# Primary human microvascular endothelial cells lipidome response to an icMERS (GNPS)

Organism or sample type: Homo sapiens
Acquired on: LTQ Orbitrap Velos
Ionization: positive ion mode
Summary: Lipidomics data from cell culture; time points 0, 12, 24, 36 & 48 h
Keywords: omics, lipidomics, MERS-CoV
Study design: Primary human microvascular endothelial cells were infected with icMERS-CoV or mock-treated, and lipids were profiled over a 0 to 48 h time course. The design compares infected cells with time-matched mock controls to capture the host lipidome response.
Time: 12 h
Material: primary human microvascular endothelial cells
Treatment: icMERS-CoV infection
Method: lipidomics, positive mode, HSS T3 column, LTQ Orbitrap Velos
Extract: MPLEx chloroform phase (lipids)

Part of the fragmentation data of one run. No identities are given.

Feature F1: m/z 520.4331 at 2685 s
(123.1435;6); (195.2145;2); (251.2826;3); (252.1572;2); (264.3152;6);
(312.7494;3); (390.0743;4); (392.4495;2); (408.4102;3); (447.3294;6);
(448.4310;2); (461.8892;2); (464.4041;5); (465.4682;4); (474.5522;8);
(475.2978;3); (483.5464;3); (484.5233;6); (485.3665;4); (486.5296;3);
(502.4626;100); (503.4023;35)

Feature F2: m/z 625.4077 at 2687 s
(201.0862;5); (215.0688;2); (231.0118;2); (249.1195;3); (251.1003;11);
(267.2513;2); (269.2373;2); (339.3124;11); (341.2133;9); (393.3756;2);
(411.2819;7); (503.3576;7); (513.3735;3); (515.3655;30); (517.3477;35);
(533.3653;41); (568.3899;4); (569.3563;24); (607.4625;100); (608.3969;3)

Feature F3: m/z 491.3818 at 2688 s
(123.0690;10); (137.0660;3); (151.1010;4); (165.1045;3); (167.1760;2);
(193.2496;3); (249.2226;2); (305.3199;3); (307.1788;2); (377.4257;4);
(421.4832;2); (431.3871;6); (433.4707;10); (435.4617;8); (446.4083;5);
(455.5411;8); (461.4702;3); (463.5552;7); (473.4713;100); (474.4493;11);
(483.2269;7)

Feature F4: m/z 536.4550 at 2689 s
(109.1016;10); (147.0655;11); (149.0443;41); (161.8474;8); (182.0976;8);
(240.9951;8); (268.3086;7); (268.3246;8); (281.0496;100); (299.0603;64);
(308.3322;15); (341.0161;16); (415.0348;59); (462.2096;8); (518.5002;12);
(529.1395;8)

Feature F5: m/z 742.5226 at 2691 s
(255.2441;23); (256.0994;12); (283.2732;21); (311.3578;8); (390.2943;6);
(435.4095;5); (601.6011;47); (628.8629;6); (630.8489;7); (644.6766;9);
(661.6636;6); (683.5300;31); (684.6168;14); (686.5307;6); (697.4467;11);
(699.3200;8); (707.6822;8); (712.8688;27); (724.7708;39); (725.6421;33);
(733.1074;6); (734.2161;100)

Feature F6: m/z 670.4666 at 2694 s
(413.3255;11); (515.3906;3); (517.4482;3); (519.3160;11); (533.3799;8);
(607.3813;8); (625.3903;100); (652.4954;2); (653.4627;5)

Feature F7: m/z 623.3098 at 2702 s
(267.2174;26); (309.2860;3); (321.9944;17); (511.3545;9); (563.5766;2);
(565.5693;2); (567.3522;100); (604.4675;4); (605.6859;19); (606.3456;54)

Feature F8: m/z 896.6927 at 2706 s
(283.1883;15); (309.2619;6); (449.4148;10); (470.4433;5); (572.6769;9);
(630.5042;8); (637.6517;12); (662.6682;7); (672.2150;5); (697.6522;6);
(711.7835;100); (742.6352;5); (799.7668;5); (808.8206;6); (809.6381;25);
(810.7024;9); (811.9746;7); (862.1740;10); (862.8420;9); (870.5231;7);
(878.7457;18); (879.7893;15)

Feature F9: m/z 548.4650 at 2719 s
(123.0718;2); (210.2335;5); (263.1061;2); (270.2068;2); (422.2903;3);
(437.2567;10); (447.1860;3); (473.9997;3); (475.4190;2); (488.5559;5);
(491.6975;5); (493.2863;100); (493.9742;3); (502.4938;5); (503.5224;2);
(512.5653;4); (513.5154;23); (514.4781;2); (516.7116;2); (530.5137;56);
(531.4548;46)

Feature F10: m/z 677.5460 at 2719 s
(184.0728;100); (185.0764;29); (186.0770;13)

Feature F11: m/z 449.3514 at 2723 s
(83.1025;2); (86.1147;17); (99.0988;26); (100.1211;14); (123.1435;6);
(141.1118;98); (142.1229;74); (143.1657;19); (149.0940;4); (150.1376;3);
(165.1266;3); (289.2494;33); (290.1542;93); (291.1382;100); (307.1862;7);
(308.2142;24); (309.2756;28); (389.3500;2); (391.3965;4); (430.6788;3);
(431.4798;39)

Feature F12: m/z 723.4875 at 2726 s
(146.9813;31); (184.0728;16); (280.2631;3); (500.4808;8); (518.4939;2);
(540.4732;100); (664.4635;6)

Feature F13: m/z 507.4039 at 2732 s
(385.4024;2); (409.3735;3); (447.5419;4); (448.3541;7); (449.4858;3);
(451.2930;5); (460.5245;6); (461.4453;8); (462.4172;2); (471.4227;9);
(472.3588;2); (489.4732;100); (490.5014;10)

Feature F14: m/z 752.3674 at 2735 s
(184.0360;100); (284.3573;18); (292.1437;6); (361.3403;6); (364.3368;18);
(389.3438;15); (392.4416;34); (468.1316;6); (498.5118;6); (604.6781;7);
(605.7575;10); (606.8417;7); (611.6235;15); (647.4989;12); (665.6647;8);
(673.5051;6); (676.6011;9); (692.7533;10); (693.5576;12); (707.5980;14);
(734.5468;46); (735.4896;13)

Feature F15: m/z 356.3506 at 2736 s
(294.3035;29); (297.2337;2); (314.3602;2); (321.2806;2); (326.3122;17);
(327.3661;4); (328.2524;3); (338.3199;100); (339.2946;70); (340.2268;3)

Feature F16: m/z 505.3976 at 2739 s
(123.9424;3); (137.1078;3); (181.1964;4); (198.0767;3); (247.2949;6);
(263.3174;8); (274.1354;4); (275.2755;2); (339.3510;4); (346.3938;11);
(387.4687;6); (407.3395;3); (417.4409;2); (431.6898;3); (441.3972;5);
(444.4771;3); (447.4205;12); (449.3518;31); (469.4887;5); (475.6510;4);
(487.4858;100); (488.5912;7)

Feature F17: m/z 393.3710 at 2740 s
(95.0851;64); (97.1007;43); (109.1008;81); (111.1164;39); (113.0594;30);
(123.1165;90); (137.1322;100); (141.0907;21); (151.1477;49); (165.1269;32);
(165.1634;35); (179.1428;21); (179.1792;32); (183.1376;86); (189.1633;18);
(197.1530;18); (207.1739;26); (221.1894;20); (249.2213;21); (375.3613;56);
(376.2590;23); (393.3740;60)

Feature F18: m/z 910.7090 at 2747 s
(227.2200;2); (282.9893;37); (284.2250;5); (605.6656;2); (628.6354;9);
(629.6159;8); (649.5903;13); (650.5792;100); (651.6462;77); (668.7267;4);
(669.6920;4); (823.5626;3); (875.8000;3); (892.6260;2); (893.7733;2)

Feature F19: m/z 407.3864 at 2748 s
(95.0850;22); (97.1006;15); (109.1008;38); (111.1164;23); (113.0592;40);
(123.0800;15); (123.1164;41); (127.0749;12); (137.0958;20); (137.1321;40);
(141.0906;14); (151.1115;12); (151.1478;33); (155.1064;20); (165.1269;12);
(165.1635;14); (169.1217;13); (179.1425;13); (183.1377;11); (197.1534;11);
(389.3787;26); (407.3909;100)

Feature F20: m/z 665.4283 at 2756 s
(326.3949;7); (340.4140;30); (541.5524;19); (553.4257;4); (591.4362;8);
(607.4376;3); (608.6923;6); (609.4410;42); (610.1404;2); (647.5308;100);
(648.4672;3)

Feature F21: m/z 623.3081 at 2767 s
(249.1740;4); (267.2125;51); (321.9780;35); (371.2397;3); (511.3177;2);
(559.5731;3); (563.5648;3); (565.5276;4); (567.3245;48); (577.7473;4);
(588.6833;4); (604.5195;8); (605.7228;49); (606.3376;100); (615.2241;3)

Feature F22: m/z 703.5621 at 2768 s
(184.0574;100); (185.0602;29); (186.0485;10); (644.5836;3); (645.4501;2);
(683.6253;2); (685.5527;19)

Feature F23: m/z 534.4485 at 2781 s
(227.2303;10); (237.2316;3); (255.2610;4); (307.3121;5); (308.3223;3);
(364.0144;3); (364.8125;4); (408.3977;5); (422.9553;4); (447.1661;11);
(472.2869;3); (475.4680;4); (476.5586;12); (478.4137;4); (479.3704;14);
(489.1416;3); (498.5378;6); (499.3635;5); (502.4358;7); (515.7640;4);
(516.5073;100); (517.4794;39)

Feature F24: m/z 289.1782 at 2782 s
(106.1148;71); (109.0920;13); (149.1847;5); (163.1851;16); (177.1279;42);
(179.0481;13); (187.1326;4); (189.1260;7); (193.2318;8); (203.1032;4);
(215.1554;11); (217.0375;18); (221.1560;13); (227.0553;6); (229.2143;26);
(241.7959;7); (257.1704;8); (261.2489;13); (262.2147;9); (271.2893;100);
(272.2144;44); (273.2242;42)

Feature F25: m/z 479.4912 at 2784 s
(140.0801;100); (141.0999;7); (193.1820;3); (391.3650;2); (404.4733;2);
(405.4339;15); (406.4044;2); (419.5071;3); (421.4308;4); (423.2119;12);
(424.2428;3); (433.4506;22); (434.3115;17); (437.6521;2); (461.4247;56);
(462.3636;40)

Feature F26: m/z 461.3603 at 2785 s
(121.0495;16); (123.0982;4); (141.1023;50); (149.0164;18); (155.1600;24);
(167.0200;14); (191.0299;22); (209.1244;16); (219.2245;4); (233.2018;4);
(288.0437;4); (289.2033;41); (303.1741;21); (307.1985;100); (321.2070;73);
(335.2869;3); (363.4174;3); (405.3600;13); (415.4616;4); (443.3984;57);
(444.4306;10); (453.3858;4)

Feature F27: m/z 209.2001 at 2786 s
(100.1310;3); (139.1299;8); (149.0302;93); (151.1960;2); (167.0159;52);
(182.2036;8); (191.0458;100); (192.1141;2)

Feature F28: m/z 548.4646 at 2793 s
(210.2238;10); (307.3105;4); (377.3497;5); (407.2788;6); (419.3556;4);
(422.8976;4); (447.8869;4); (448.5159;4); (457.4818;4); (485.4197;5);
(488.5521;7); (492.3334;8); (493.3789;53); (502.6572;8); (503.4394;6);
(504.5267;3); (512.7182;15); (513.6140;6); (520.5915;7); (530.5557;100);
(531.4847;44); (532.4047;5)

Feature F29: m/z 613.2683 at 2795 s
(239.2255;31); (339.9424;15); (557.4562;6); (594.7620;7); (596.1539;100)

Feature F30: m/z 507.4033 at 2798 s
(225.1774;3); (391.4234;4); (395.1498;3); (433.4597;4); (435.4656;2);
(447.4377;5); (448.4081;4); (449.4522;7); (451.2171;11); (461.5301;14);
(462.4038;18); (471.4609;10); (475.5653;2); (477.3895;2); (479.4832;3);
(489.4682;100); (490.5016;9)

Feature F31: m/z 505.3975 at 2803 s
(123.1152;4); (139.0952;3); (165.1949;6); (181.2025;6); (228.2580;3);
(235.1858;3); (241.2691;5); (277.3379;8); (283.3176;3); (351.2681;13);
(378.4673;3); (389.4815;4); (391.3590;4); (419.3254;4); (420.4509;4);
(431.4955;3); (444.3862;4); (446.4369;9); (469.7131;4); (486.3957;7);
(487.4991;100); (488.5753;20)

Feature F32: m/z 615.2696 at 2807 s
(239.1833;21); (240.2839;6); (241.2999;4); (340.0136;2); (341.1295;4);
(342.0286;7); (559.5113;4); (595.8539;2); (596.8174;8); (598.1093;100);
(598.7468;2); (607.0026;3)

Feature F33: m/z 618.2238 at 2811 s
(308.2469;9); (341.3447;10); (490.3128;5); (505.6067;8); (506.6082;12);
(523.5056;6); (528.5192;13); (531.5286;6); (541.3604;6); (546.6082;6);
(558.5042;17); (559.6729;10); (560.5676;17); (561.4554;19); (562.4778;9);
(571.4141;7); (572.5665;14); (573.5731;23); (590.5933;6); (599.5823;85);
(600.5278;100); (601.4033;38)

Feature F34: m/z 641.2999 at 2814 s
(314.3138;3); (327.1750;2); (329.3689;3); (340.0976;3); (341.3036;5);
(355.6910;2); (397.2781;2); (425.3086;3); (517.6655;3); (529.5358;9);
(565.6093;3); (567.5425;3); (583.5542;4); (585.4624;100); (596.7319;3);
(597.7895;3); (605.5896;4); (606.5429;2); (622.3339;3); (623.6276;41);
(624.4349;23)

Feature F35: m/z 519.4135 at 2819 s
(123.1149;2); (165.1583;2); (193.2429;2); (235.1042;2); (265.2483;3);
(279.3123;3); (293.1207;2); (309.1937;2); (333.3586;2); (395.4572;2);
(407.2585;5); (419.3152;2); (459.4474;3); (461.3879;4); (463.3082;29);
(473.5300;3); (474.5038;3); (475.4593;3); (483.5265;8); (501.4629;100);
(502.3797;7)

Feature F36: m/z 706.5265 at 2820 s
(184.0878;100); (185.0291;26); (186.0388;12); (688.5830;3); (689.5082;3)

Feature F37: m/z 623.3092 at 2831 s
(249.2603;3); (267.2329;45); (321.9610;26); (567.2949;21); (604.5976;4);
(606.1769;100)

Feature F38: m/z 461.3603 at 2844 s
(83.0875;16); (85.1148;57); (97.1016;5); (99.0978;53); (120.9778;3);
(141.0969;100); (148.9847;12); (155.0784;56); (166.9436;7); (191.0952;4);
(209.1006;4); (287.7599;2); (289.1047;93); (303.0964;81); (307.1212;84);
(321.1506;79); (405.3531;2); (443.3954;11)

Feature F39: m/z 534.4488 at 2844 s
(226.2759;3); (269.2042;3); (307.1175;4); (328.3317;11); (434.7593;3);
(447.1954;6); (458.4323;3); (474.4839;7); (476.4846;8); (477.5854;4);
(478.6709;5); (479.3568;16); (488.5540;7); (489.3867;3); (498.4573;14);
(499.2318;4); (502.4885;6); (506.5223;7); (516.4666;100); (517.4595;20);
(518.4163;4); (526.0266;3)

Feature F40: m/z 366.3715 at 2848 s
(95.0849;14); (97.1006;21); (100.0752;6); (109.1006;12); (111.0800;6);
(111.1163;14); (114.0908;12); (121.1008;9); (123.1164;9); (125.0955;6);
(125.1319;6); (128.1065;9); (135.1164;12); (139.1113;6); (142.1220;7);
(149.1320;11); (156.1377;6); (163.1474;8); (170.1530;6); (331.3346;23);
(349.3456;23); (366.3763;100)

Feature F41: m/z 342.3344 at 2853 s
(282.3146;100)

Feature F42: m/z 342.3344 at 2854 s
(282.3170;100); (283.0145;3)

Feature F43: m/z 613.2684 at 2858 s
(239.2213;34); (340.0634;16); (594.0146;3); (594.9755;3); (596.2336;100)

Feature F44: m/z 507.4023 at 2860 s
(253.2154;3); (267.1237;2); (335.3192;2); (353.3564;2); (377.4074;4);
(395.2479;2); (419.4909;2); (447.4562;5); (449.5294;3); (451.2314;15);
(460.2578;4); (461.4235;27); (462.3717;77); (471.4784;14); (477.4661;5);
(479.5045;4); (488.8080;13); (489.5053;100); (490.5273;10)

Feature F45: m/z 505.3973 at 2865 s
(151.1636;3); (209.2120;3); (229.1098;3); (238.1577;4); (243.1683;4);
(255.2605;4); (267.1948;9); (277.2150;4); (287.2533;3); (375.3184;7);
(387.7182;3); (405.8391;3); (433.8307;2); (449.6824;12); (460.5180;4);
(463.7339;4); (469.4814;9); (477.5703;3); (487.5021;100); (488.5446;11);
(497.5178;3)

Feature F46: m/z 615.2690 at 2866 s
(239.2162;17); (240.1708;4); (241.2572;6); (340.0692;3); (341.1343;7);
(342.0357;8); (415.3801;3); (460.2214;3); (502.4980;3); (557.5219;2);
(559.3486;2); (596.8246;7); (598.1309;100); (606.8793;7)

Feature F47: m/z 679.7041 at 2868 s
(124.9996;2); (140.1430;2); (184.0729;100); (185.0765;20); (186.0774;3);
(340.3551;19); (423.3217;5)

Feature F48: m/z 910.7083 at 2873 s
(255.2109;10); (256.1373;4); (283.0311;56); (284.0474;7); (311.3433;20);
(625.2176;3); (626.4981;3); (627.7313;5); (628.5838;7); (629.5563;5);
(649.5804;21); (650.6075;100); (651.5511;83); (668.9282;5); (669.7853;3);
(725.8015;3); (805.3578;5); (875.7195;3); (880.7423;16); (892.7466;8);
(893.8940;17); (902.3789;10)

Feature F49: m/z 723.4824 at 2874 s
(133.0851;2); (146.9813;9); (184.0728;35); (185.0766;7); (309.2773;5);
(500.4847;3); (540.4731;100); (664.4645;37)

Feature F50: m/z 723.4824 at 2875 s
(184.1212;5); (540.6335;6); (664.5513;100); (665.5838;4); (705.0175;3);
(705.7870;11); (706.7509;8)

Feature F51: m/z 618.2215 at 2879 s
(95.0850;3); (104.1064;6); (109.1008;5); (113.1387;2); (122.1371;2);
(123.1165;5); (131.0317;2); (197.1233;3); (226.2121;3); (480.7763;2);
(502.2613;2); (562.1890;3); (599.5322;5); (618.2245;100)

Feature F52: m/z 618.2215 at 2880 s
(267.2367;5); (295.0801;6); (308.2699;6); (341.3104;8); (447.3723;5);
(474.5184;5); (487.4364;5); (505.5233;7); (506.4865;10); (515.4692;8);
(520.6098;8); (558.5701;7); (559.7349;11); (560.5461;5); (562.4152;10);
(573.5278;7); (581.6124;7); (582.6321;7); (583.5508;6); (599.6193;64);
(600.6009;100); (601.5338;16)

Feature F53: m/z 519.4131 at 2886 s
(151.1597;5); (189.2319;2); (193.1965;5); (235.2427;2); (237.2803;3);
(238.2698;3); (251.2460;3); (363.2500;4); (395.3517;3); (407.3830;3);
(431.3994;4); (435.4736;2); (459.5374;2); (463.2381;37); (464.1373;2);
(473.3977;2); (474.4626;5); (475.4462;2); (477.5075;2); (491.4593;3);
(501.5085;100); (502.5243;5)

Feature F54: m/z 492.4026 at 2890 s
(95.0847;16); (149.0229;68); (152.1515;10); (167.9164;10); (256.2992;100);
(280.8939;9); (289.2926;9); (308.3241;13); (418.3683;21); (436.6830;11);
(446.4355;36); (474.4270;63); (479.8943;12)

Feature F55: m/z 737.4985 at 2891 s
(184.0728;30); (185.0761;4); (199.1690;6); (227.1999;99); (228.2032;46);
(255.2311;100); (256.2345;49); (281.2433;2); (283.2614;6); (284.2650;3);
(309.2774;3); (596.4734;3)

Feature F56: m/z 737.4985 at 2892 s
(184.1082;8); (185.1212;2); (199.1624;4); (227.1997;87); (228.1843;25);
(255.2244;100); (256.2332;33); (283.3513;8); (299.1418;3); (309.3236;3);
(359.3320;3); (475.4203;3); (551.5750;2); (552.6269;17); (596.5366;20);
(639.5709;2); (661.4925;4); (678.6259;3); (679.5069;2); (718.5682;3);
(719.6281;10); (720.5585;9)

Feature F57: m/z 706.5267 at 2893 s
(124.9993;3); (184.0728;100); (185.0762;25); (186.0770;11)

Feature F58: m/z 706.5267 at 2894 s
(184.0551;100); (185.0514;26); (186.0407;10); (322.1403;2); (688.5240;4);
(689.5686;3)

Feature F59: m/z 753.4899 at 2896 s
(94.9361;3); (146.9813;89); (150.1689;3); (184.0727;64); (185.0759;6);
(198.2508;3); (199.1322;5); (214.1357;4); (274.3271;4); (290.8551;3);
(309.2792;7); (435.0416;3); (450.3559;4); (539.5215;3); (547.4675;13);
(548.4725;35); (569.4543;34); (570.4551;100); (687.9327;4); (693.4402;18);
(694.4479;49)

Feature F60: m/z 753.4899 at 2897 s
(184.1528;3); (340.4108;2); (379.3909;2); (392.4234;3); (413.1667;2);
(569.5267;6); (570.5214;17); (612.5334;4); (674.5936;3); (693.6274;39);
(694.5168;100); (695.6270;3); (706.6102;3); (735.0878;4); (735.8416;9);
(736.5442;3)

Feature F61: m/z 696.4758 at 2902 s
(584.3670;3); (639.5181;2); (640.4756;19); (648.5206;32); (679.4656;100);
(680.1592;3)

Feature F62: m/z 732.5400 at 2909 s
(184.0712;100); (185.0473;24); (186.0905;10); (227.2041;9); (255.2229;10);
(714.8530;5); (715.6118;15)

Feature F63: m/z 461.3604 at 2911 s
(83.1006;9); (85.1042;30); (99.0972;39); (141.0809;78); (149.0821;6);
(287.7581;3); (289.1236;100); (303.1209;83); (307.2411;35); (321.1831;25);
(443.4407;5)
